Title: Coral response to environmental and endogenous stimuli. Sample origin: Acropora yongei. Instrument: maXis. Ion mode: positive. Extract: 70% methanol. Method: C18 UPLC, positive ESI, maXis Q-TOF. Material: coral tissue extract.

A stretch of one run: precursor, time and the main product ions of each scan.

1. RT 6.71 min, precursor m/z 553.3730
    116.0736	160
    117.0918	106
    139.9912	94
    207.1127	139
    227.1992	999
    228.2017	136
    233.1049	95
    271.1732	92
    339.2890	136
    340.2981	122

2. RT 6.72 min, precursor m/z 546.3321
    124.0759	123
    146.9813	999
    319.1356	134
    341.3023	682
    342.3097	233
    343.3112	93
    485.2602	176
    487.2774	455
    488.2832	94
    489.2890	128

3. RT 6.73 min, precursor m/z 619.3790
    184.0721	999
    185.0740	133
    320.2520	91
    398.7464	75
    434.2113	76
    435.7553	68
    559.3062	107
    561.3179	109
    562.3153	101
    617.3770	88

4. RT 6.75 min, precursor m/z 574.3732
    104.1080	999
    146.9853	603
    181.1563	633
    184.0702	890
    210.9686	603
    247.2011	880
    301.1634	653
    341.2967	890
    355.6699	633
    440.0234	633

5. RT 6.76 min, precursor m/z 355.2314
    141.1167	799
    159.1134	928
    167.0884	999
    171.0319	785
    193.0758	856
    209.0065	942
    292.9551	799
    310.9533	785
    317.0258	742
    345.2381	942

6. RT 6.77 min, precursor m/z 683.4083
    104.1083	220
    184.0717	999
    341.2979	163
    487.2812	216
    488.2736	159
    500.8057	140
    546.3485	153
    547.3560	144
    639.2852	234
    680.4443	258

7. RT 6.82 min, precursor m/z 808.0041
    104.1060	233
    339.2951	102
    364.2787	115
    524.3657	182
    526.3621	115
    546.3503	999
    547.3551	445
    548.3638	98
    805.5385	144
    806.4640	115

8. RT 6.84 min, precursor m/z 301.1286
    104.1072	592
    112.9911	370
    118.9151	325
    154.9367	285
    162.9438	571
    172.9552	328
    180.9504	340
    184.0737	999
    192.9589	677
    210.9666	289

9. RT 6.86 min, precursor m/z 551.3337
    116.0691	511
    123.0404	557
    184.0731	999
    207.9957	549
    335.0787	526
    340.8887	526
    341.0615	511
    461.2501	572
    489.2749	678
    490.2903	557

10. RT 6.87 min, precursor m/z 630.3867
    146.9811	254
    167.1040	219
    319.2190	246
    487.2827	259
    518.2447	189
    569.3137	346
    571.3334	999
    573.3124	324
    573.3286	235
    575.3447	240

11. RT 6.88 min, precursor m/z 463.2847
    137.1309	807
    149.0625	794
    154.9375	832
    156.0736	794
    159.1158	819
    204.0623	884
    232.1488	999
    361.1136	845
    377.1889	845
    446.1223	819

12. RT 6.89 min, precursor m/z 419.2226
    181.1252	623
    229.0752	531
    230.9284	550
    231.0524	797
    239.1224	806
    300.2140	568
    302.2648	531
    307.1885	925
    333.1592	999
    343.2403	660

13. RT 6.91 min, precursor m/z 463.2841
    163.1092	916
    186.0800	860
    199.1508	833
    207.0694	999
    217.0234	888
    267.1664	888
    267.1957	860
    283.1259	819
    283.6887	833
    303.0477	847

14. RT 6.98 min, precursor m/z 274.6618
    104.1076	713
    112.9914	289
    118.9198	999
    136.9304	837
    162.9473	563
    172.9500	292
    184.0708	431
    192.9572	684
    210.9662	591
    228.9767	594

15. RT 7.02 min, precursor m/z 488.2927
    120.9650	287
    145.9976	177
    176.9913	702
    193.0923	102
    255.1331	92
    427.2632	93
    445.2655	999
    446.2761	426
    447.2759	143
    485.3160	107

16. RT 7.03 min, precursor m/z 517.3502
    104.1058	788
    178.9211	496
    194.9978	512
    277.1806	585
    371.2321	585
    384.0289	496
    457.3015	642
    478.2493	658
    479.3060	666
    515.3241	999

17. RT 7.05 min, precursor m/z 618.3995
    104.1083	579
    132.1027	383
    184.0715	999
    285.1665	251
    293.0269	254
    366.7025	229
    475.3209	251
    483.2155	240
    499.2798	229
    616.3909	258

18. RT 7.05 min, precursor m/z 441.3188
    157.1017	679
    171.1154	550
    173.0957	999
    175.1157	584
    184.0680	679
    195.1153	843
    241.1372	652
    269.1889	598
    285.1832	632
    287.2067	605

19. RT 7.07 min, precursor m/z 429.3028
    131.0820	792
    138.9599	627
    144.1021	883
    147.0797	553
    183.1156	850
    184.0748	768
    215.1697	768
    227.0533	999
    297.2088	817
    365.2755	627

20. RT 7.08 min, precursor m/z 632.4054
    104.1081	61
    149.1335	63
    184.0721	999
    186.0770	101
    447.3078	73
    455.7508	67
    479.3438	62
    484.2670	116
    571.3458	101
    630.3921	112

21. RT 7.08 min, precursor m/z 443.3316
    105.0682	822
    159.1147	838
    173.1349	766
    191.1057	999
    213.1601	959
    227.1732	934
    253.1604	774
    281.2240	846
    393.3169	797
    441.2979	774

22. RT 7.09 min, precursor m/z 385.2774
    107.0866	999
    147.1186	898
    150.1319	970
    151.1089	854
    169.9906	840
    184.0696	811
    226.1729	941
    232.9572	854
    268.9669	956
    337.0647	956

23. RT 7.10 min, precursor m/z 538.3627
    104.1075	432
    125.0008	90
    181.0251	85
    184.0731	999
    185.0762	68
    355.3202	121
    356.3274	85
    437.2661	342
    438.2782	123
    520.3760	88

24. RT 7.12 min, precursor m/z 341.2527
    113.9815	199
    137.0266	262
    144.0115	191
    157.1001	999
    175.0435	276
    187.0353	196
    188.0655	199
    197.1351	213
    199.0285	208
    207.0822	188

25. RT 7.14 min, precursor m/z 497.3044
    153.1242	112
    184.0716	147
    223.1687	131
    258.0254	112
    292.6769	129
    339.2622	113
    369.2231	113
    437.2658	999
    438.2314	113
    438.2731	255

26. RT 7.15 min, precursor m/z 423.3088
    155.0897	278
    157.1011	484
    159.1191	273
    173.1282	360
    177.1718	216
    184.0706	319
    209.1351	258
    223.1470	332
    224.1555	273
    363.2690	999

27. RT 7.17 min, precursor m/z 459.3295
    104.1072	142
    133.0997	105
    143.0849	128
    149.1326	123
    167.0662	107
    187.1480	134
    381.2742	197
    399.2885	999
    400.2943	530
    457.2859	119

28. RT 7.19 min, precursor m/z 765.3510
    184.0719	876
    185.0750	438
    193.0485	347
    283.0201	940
    322.2658	502
    353.2761	352
    505.3501	999
    506.3429	369
    688.4127	384
    763.4684	417

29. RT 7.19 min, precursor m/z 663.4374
    124.9998	85
    184.0734	999
    185.0766	160
    193.0098	83
    281.2516	87
    313.2815	130
    426.7376	85
    462.3253	87
    661.3718	89
    661.4255	105

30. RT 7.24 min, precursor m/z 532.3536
    104.1063	375
    167.1783	156
    232.0425	163
    267.0464	159
    339.2859	502
    340.2892	195
    459.2480	999
    473.2967	836
    474.3017	209
    487.2805	190

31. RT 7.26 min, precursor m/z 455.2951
    167.0008	515
    173.0993	333
    175.1093	375
    184.0758	999
    186.0829	452
    196.1310	354
    201.1247	333
    235.1511	338
    352.1985	328
    453.3432	442

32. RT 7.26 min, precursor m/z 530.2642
    104.1067	202
    192.0004	230
    195.0007	173
    339.2868	521
    379.2751	183
    435.3026	173
    441.2415	379
    459.2448	999
    460.2567	249
    473.3023	415

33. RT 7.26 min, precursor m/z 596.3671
    124.1442	129
    157.1013	110
    174.1113	767
    175.1105	166
    184.0706	999
    207.1241	120
    339.9885	113
    390.2036	108
    429.2891	115
    594.4191	170

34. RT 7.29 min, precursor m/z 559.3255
    183.0689	677
    184.0680	999
    215.0675	735
    282.1604	919
    299.1504	724
    314.2971	850
    419.3639	677
    423.3224	758
    473.3236	689
    497.3260	677

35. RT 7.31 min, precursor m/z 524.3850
    104.1073	999
    124.9998	293
    184.0729	360
    326.1485	196
    341.3065	342
    481.3291	695
    482.3330	227
    483.3104	203
    483.3686	185
    509.3136	206

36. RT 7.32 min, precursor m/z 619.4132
    184.0803	959
    207.0611	999
    241.0781	520
    321.2350	520
    323.2499	545
    354.2707	520
    435.7748	552
    548.3066	545
    557.3192	617
    617.3824	626

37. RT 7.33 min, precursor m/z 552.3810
    104.0760	43
    124.9972	92
    156.1349	60
    184.0722	999
    185.0753	50
    220.9908	44
    264.1275	44
    369.3354	155
    373.2976	44
    463.2259	60

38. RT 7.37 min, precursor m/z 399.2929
    173.1319	999
    181.8854	940
    189.0101	999
    199.0613	852
    235.0749	852
    251.0141	852
    253.1057	852
    260.0936	970
    293.2275	881
    397.2525	984

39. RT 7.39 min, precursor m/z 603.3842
    224.1385	530
    226.9528	691
    324.2031	492
    364.3171	453
    376.2806	484
    427.2579	453
    445.2608	999
    446.2697	830
    588.4799	515
    601.4033	945

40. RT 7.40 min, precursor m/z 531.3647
    105.0735	402
    192.0071	733
    245.1155	409
    256.9072	422
    266.0431	422
    452.2686	487
    473.2974	999
    474.2982	766
    489.2938	545
    529.3400	818

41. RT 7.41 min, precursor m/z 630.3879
    146.9812	397
    178.1157	169
    347.2494	252
    365.1913	194
    447.3331	211
    500.3034	161
    571.3365	999
    572.3441	425
    573.3800	161
    627.3324	194

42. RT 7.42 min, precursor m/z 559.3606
    90.9785	605
    165.1263	634
    184.0796	605
    219.0546	653
    220.9269	624
    243.0849	749
    259.1016	682
    361.2501	730
    501.3016	682
    557.3811	999

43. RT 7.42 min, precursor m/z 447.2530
    107.0450	217
    123.0791	214
    123.1176	256
    155.0007	241
    181.1215	265
    203.1062	265
    221.0266	208
    267.1588	286
    335.2178	999
    345.2014	602

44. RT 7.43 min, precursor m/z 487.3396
    157.1015	815
    184.0719	999
    195.0442	828
    225.1584	788
    230.1187	867
    315.1224	841
    319.7995	762
    344.1224	841
    365.2403	788
    444.3060	894

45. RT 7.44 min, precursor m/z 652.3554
    127.0744	175
    181.0972	92
    184.0708	609
    185.0799	208
    201.1141	93
    214.1037	150
    267.2660	114
    354.2949	93
    467.3701	999
    468.3748	292

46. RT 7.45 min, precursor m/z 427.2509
    117.0875	598
    121.1042	598
    138.0342	719
    150.1214	607
    165.0852	588
    181.1224	971
    197.1314	999
    239.1436	653
    293.2036	700
    392.3097	598

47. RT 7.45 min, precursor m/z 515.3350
    184.0849	758
    321.0960	698
    335.9896	710
    380.2860	710
    384.6881	710
    395.2954	951
    469.8041	842
    513.0829	698
    513.3262	999
    513.4481	734

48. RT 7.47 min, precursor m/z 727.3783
    138.1393	84
    201.1087	102
    298.1963	84
    409.2209	95
    410.2199	88
    456.2416	84
    467.3703	999
    468.3745	277
    668.4174	112
    724.3929	99

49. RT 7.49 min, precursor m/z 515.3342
    104.1075	564
    178.9717	574
    179.0595	564
    184.0676	999
    213.0839	574
    225.0179	643
    233.0199	722
    329.9107	584
    500.4360	633
    513.3254	613

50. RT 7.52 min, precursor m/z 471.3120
    147.1180	670
    167.1426	658
    177.1263	704
    201.0461	738
    201.1223	760
    261.0868	692
    268.9790	670
    405.2020	670
    464.3554	749
    469.3219	999

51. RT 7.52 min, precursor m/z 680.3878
    184.0730	999
    341.3035	484
    342.3036	207
    413.2579	236
    477.3940	679
    478.3961	263
    493.3866	421
    495.4009	400
    677.4799	277
    678.4711	367

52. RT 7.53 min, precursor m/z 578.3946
    104.1066	324
    105.1112	209
    136.0494	127
    160.0638	134
    184.0721	999
    185.0742	190
    186.0859	125
    258.1011	127
    437.1682	130
    560.4069	303

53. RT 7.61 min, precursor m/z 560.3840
    104.1069	223
    146.9849	78
    158.9631	48
    305.2454	42
    501.3307	999
    502.3326	263
    503.3479	58

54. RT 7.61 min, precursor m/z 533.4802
    104.1076	137
    122.0250	69
    133.0257	72
    165.0677	71
    245.0596	74
    262.9250	78
    278.2427	999
    279.2445	103
    473.2988	141
    531.3849	97

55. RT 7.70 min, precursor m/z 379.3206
    111.1168	134
    137.1346	145
    138.1398	129
    142.0767	228
    157.1008	999
    158.1036	190
    159.1153	578
    160.1132	190
    171.1161	226
    267.1871	132

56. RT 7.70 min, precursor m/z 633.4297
    177.0762	260
    184.0729	999
    185.0777	362
    226.9512	264
    294.9586	257
    313.2758	245
    405.3186	260
    534.3801	268
    572.3412	362
    630.3671	253

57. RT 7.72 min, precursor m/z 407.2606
    95.0841	301
    97.1013	306
    104.1107	346
    131.0788	306
    149.0228	577
    184.0743	416
    281.1747	311
    282.1932	316
    295.1519	999
    296.1694	331

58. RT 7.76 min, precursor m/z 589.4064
    104.1064	138
    189.0842	74
    304.2602	999
    305.2641	754
    306.2642	360
    309.2572	73
    357.2817	78
    529.3204	198
    530.3252	136
    587.3618	84

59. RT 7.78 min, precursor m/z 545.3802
    50.9242	932
    119.0841	853
    198.9554	853
    226.0888	772
    263.1592	799
    265.1971	745
    313.2643	759
    475.3177	853
    487.2617	999
    487.2919	772

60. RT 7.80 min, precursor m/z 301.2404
    125.0888	791
    139.1146	777
    165.0677	832
    179.1235	916
    202.1936	819
    230.0014	999
    233.1571	832
    240.1649	944
    247.2578	944
    299.3601	832

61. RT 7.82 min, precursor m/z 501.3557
    132.0634	744
    136.1239	732
    153.0497	894
    158.9622	755
    226.9570	801
    245.0377	732
    270.1424	999
    304.2661	732
    349.2327	859
    499.3063	976

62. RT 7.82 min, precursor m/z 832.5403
    107.9634	134
    184.0703	999
    185.0713	183
    226.9570	142
    424.9058	152
    551.3739	181
    632.3983	158
    710.4703	164
    718.3909	132
    830.5425	321

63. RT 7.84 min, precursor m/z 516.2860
    120.9690	192
    176.9923	979
    248.0279	324
    365.3132	273
    416.2007	215
    427.2513	218
    429.3728	204
    445.2697	999
    513.3549	198
    514.3338	198

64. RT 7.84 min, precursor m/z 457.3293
    95.0879	999
    107.0884	820
    131.0864	835
    197.0537	880
    219.2258	984
    237.1520	850
    245.0503	835
    279.2061	999
    287.2340	865
    356.1885	835

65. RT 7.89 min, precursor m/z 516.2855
    120.9610	175
    146.0015	136
    176.9923	826
    249.0320	195
    287.7939	154
    305.0893	148
    365.3018	140
    427.2664	183
    445.2658	999
    446.2736	304

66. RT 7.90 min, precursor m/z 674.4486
    82.8760	103
    138.0910	138
    169.1038	109
    184.0729	999
    200.9464	97
    279.1260	106
    464.4180	137
    517.2984	103
    538.2979	175
    672.4354	120

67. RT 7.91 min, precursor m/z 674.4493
    138.0921	247
    184.0728	999
    193.0456	150
    235.1639	138
    247.0605	168
    367.0495	146
    393.2986	159
    394.3016	208
    495.4219	138
    496.4291	168

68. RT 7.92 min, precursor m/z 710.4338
    115.0658	95
    184.0724	290
    241.1781	150
    268.2745	83
    341.3020	130
    525.4541	999
    526.4515	289
    527.4467	144
    605.4153	81
    664.1761	89

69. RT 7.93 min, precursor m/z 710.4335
    153.1308	127
    155.0121	165
    184.0713	476
    209.0736	147
    241.1776	349
    259.2055	144
    272.1845	141
    341.3016	177
    525.4473	999
    526.4542	410

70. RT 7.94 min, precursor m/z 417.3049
    110.0994	203
    111.0432	724
    112.0500	216
    115.0381	324
    129.0528	269
    139.0378	311
    150.1297	308
    157.0483	999
    158.0526	229
    207.0957	233

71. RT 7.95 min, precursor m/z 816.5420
    125.0485	135
    126.0899	142
    184.0737	999
    249.1417	138
    329.1342	138
    354.1812	158
    488.1185	147
    750.2551	153
    778.4802	160
    814.5375	257

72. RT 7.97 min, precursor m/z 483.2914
    104.1087	450
    135.1204	216
    169.0496	234
    184.0698	340
    309.2052	238
    319.1384	227
    357.2397	999
    358.2355	275
    359.2713	220
    463.0060	234

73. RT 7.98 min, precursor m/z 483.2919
    121.1034	507
    142.0453	463
    142.9528	617
    159.1112	433
    184.0714	999
    185.0939	426
    357.2372	838
    438.3516	463
    447.2910	448
    481.2557	962

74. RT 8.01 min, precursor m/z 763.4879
    161.1333	670
    184.0758	999
    200.9574	681
    235.2036	681
    289.1562	692
    309.1280	736
    495.3035	758
    509.3626	703
    536.3967	824
    629.3328	692

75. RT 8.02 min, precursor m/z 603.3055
    143.0692	71
    319.0512	102
    337.0690	107
    443.2529	175
    461.2628	72
    483.3670	244
    484.3656	102
    505.3485	999
    506.3523	373
    601.3850	118

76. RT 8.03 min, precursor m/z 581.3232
    125.0608	481
    143.0715	321
    155.0101	361
    184.0712	319
    199.0939	350
    217.1043	319
    267.2692	281
    341.3034	286
    483.3675	999
    484.3730	250

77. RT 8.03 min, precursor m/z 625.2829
    142.9463	591
    175.0742	445
    312.3201	414
    312.3260	408
    326.1372	432
    341.0399	719
    466.3280	999
    467.3189	481
    483.2353	536
    623.3984	603

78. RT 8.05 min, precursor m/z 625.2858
    188.0320	644
    271.1208	532
    284.1536	682
    294.3157	654
    341.0381	971
    361.2546	570
    369.3250	570
    448.3235	616
    465.2331	999
    466.3329	598

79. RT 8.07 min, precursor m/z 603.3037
    120.9652	158
    143.0717	211
    319.0605	157
    328.6721	88
    443.2523	117
    461.2690	98
    483.3667	236
    505.3499	999
    506.3534	539
    524.3632	86

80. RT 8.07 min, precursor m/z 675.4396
    158.9553	408
    184.0712	999
    253.0996	489
    276.2603	408
    296.2617	435
    339.2897	414
    448.3362	428
    638.3456	414
    672.5256	421
    673.4240	550

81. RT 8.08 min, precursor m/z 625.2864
    265.1119	630
    284.0381	621
    288.9190	810
    320.9214	594
    455.2015	576
    465.2326	999
    483.2477	684
    483.2807	558
    518.3303	531
    520.3755	567

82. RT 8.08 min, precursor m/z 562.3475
    124.0800	647
    144.0157	552
    184.0773	628
    206.1145	599
    288.9349	818
    381.2338	676
    550.2894	609
    553.2439	571
    560.3946	999
    560.4258	628

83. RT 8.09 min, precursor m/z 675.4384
    184.0760	755
    200.9532	999
    263.1877	527
    273.0646	905
    336.9202	889
    339.2853	668
    413.2741	543
    516.4597	629
    641.9315	881
    673.4970	551

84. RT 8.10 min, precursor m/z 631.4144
    125.0575	495
    168.1037	528
    175.1401	487
    220.9380	999
    226.9539	648
    253.1505	512
    255.1430	504
    501.3008	552
    501.3900	591
    629.4924	680

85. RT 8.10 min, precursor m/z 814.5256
    184.0736	999
    185.0760	230
    187.1490	138
    497.1832	178
    542.3821	147
    555.4031	166
    643.4552	142
    778.5365	164
    811.5019	142
    812.5878	145

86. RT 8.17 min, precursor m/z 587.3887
    107.0492	625
    142.9431	585
    184.9827	635
    192.1369	625
    294.9002	656
    338.8892	686
    341.2968	999
    346.2820	625
    408.2443	625
    515.2634	605

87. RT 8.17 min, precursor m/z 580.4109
    104.1062	337
    122.0601	136
    184.0732	999
    185.0775	126
    203.1340	126
    248.2066	147
    465.3466	132
    483.3874	192
    503.3585	159
    577.3323	145

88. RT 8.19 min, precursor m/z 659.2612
    111.1167	519
    121.0988	479
    161.0649	583
    278.2372	615
    365.2251	487
    449.2513	503
    516.4820	535
    534.4843	999
    535.4862	655
    657.4874	535

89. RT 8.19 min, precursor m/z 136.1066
    91.0582	80
    93.0555	146
    106.0637	301
    107.0574	152
    119.0663	149
    120.0818	400
    121.0884	999
    122.0920	128
    134.0973	453
    136.1104	597

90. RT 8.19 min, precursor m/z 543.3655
    109.0246	626
    109.1036	999
    124.1133	585
    184.0731	656
    225.0658	606
    286.2663	555
    322.1385	555
    387.3160	575
    503.3032	626
    521.3380	626

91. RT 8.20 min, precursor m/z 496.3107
    165.0956	90
    167.1039	89
    247.2417	107
    281.1410	96
    313.2773	87
    437.2931	94
    439.3354	109
    453.3298	376
    456.3574	96
    457.3259	999

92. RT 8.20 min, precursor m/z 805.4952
    158.9603	589
    184.0703	999
    191.1092	504
    201.1278	529
    209.0162	495
    247.2417	487
    294.9445	504
    396.2976	512
    444.1743	495
    548.2886	495

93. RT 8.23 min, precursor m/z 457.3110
    107.0491	142
    161.1280	142
    167.1013	151
    201.9980	139
    213.0375	144
    222.1108	146
    439.3213	220
    440.3126	149
    440.3614	154
    455.3349	999

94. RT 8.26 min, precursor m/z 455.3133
    91.0564	649
    137.0682	719
    179.0678	639
    184.0771	599
    200.0540	539
    337.1329	599
    410.3138	839
    439.3267	759
    453.1958	589
    453.3307	999

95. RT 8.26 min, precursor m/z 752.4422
    123.0979	243
    143.1073	240
    184.0447	222
    185.0748	257
    200.9445	263
    221.1126	222
    354.3014	236
    487.3673	222
    567.4589	999
    568.4672	500

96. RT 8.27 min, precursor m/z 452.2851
    170.0082	635
    171.0269	740
    184.0715	623
    279.1991	647
    283.0565	846
    323.0681	623
    382.7162	670
    415.2791	670
    449.7959	635
    450.3238	999

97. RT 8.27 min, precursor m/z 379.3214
    105.0694	483
    133.1018	630
    145.1015	999
    157.0995	639
    159.1170	938
    163.1487	466
    173.1343	662
    185.1305	451
    313.1996	469
    331.2184	600

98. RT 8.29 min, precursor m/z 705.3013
    135.0836	356
    184.0729	779
    226.9525	387
    270.2029	377
    391.1592	366
    449.3045	450
    491.7806	356
    523.4348	999
    645.3973	366
    703.4303	434

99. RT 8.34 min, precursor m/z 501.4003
    154.0558	479
    158.9597	536
    227.0918	495
    243.1812	495
    381.1992	503
    397.3634	552
    420.1478	503
    431.2755	487
    445.2780	650
    485.3406	999

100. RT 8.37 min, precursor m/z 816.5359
    175.0907	134
    184.0751	999
    285.1071	134
    302.2293	150
    372.2354	177
    413.1219	134
    423.3333	146
    523.2971	138
    798.5403	161
    814.5554	223
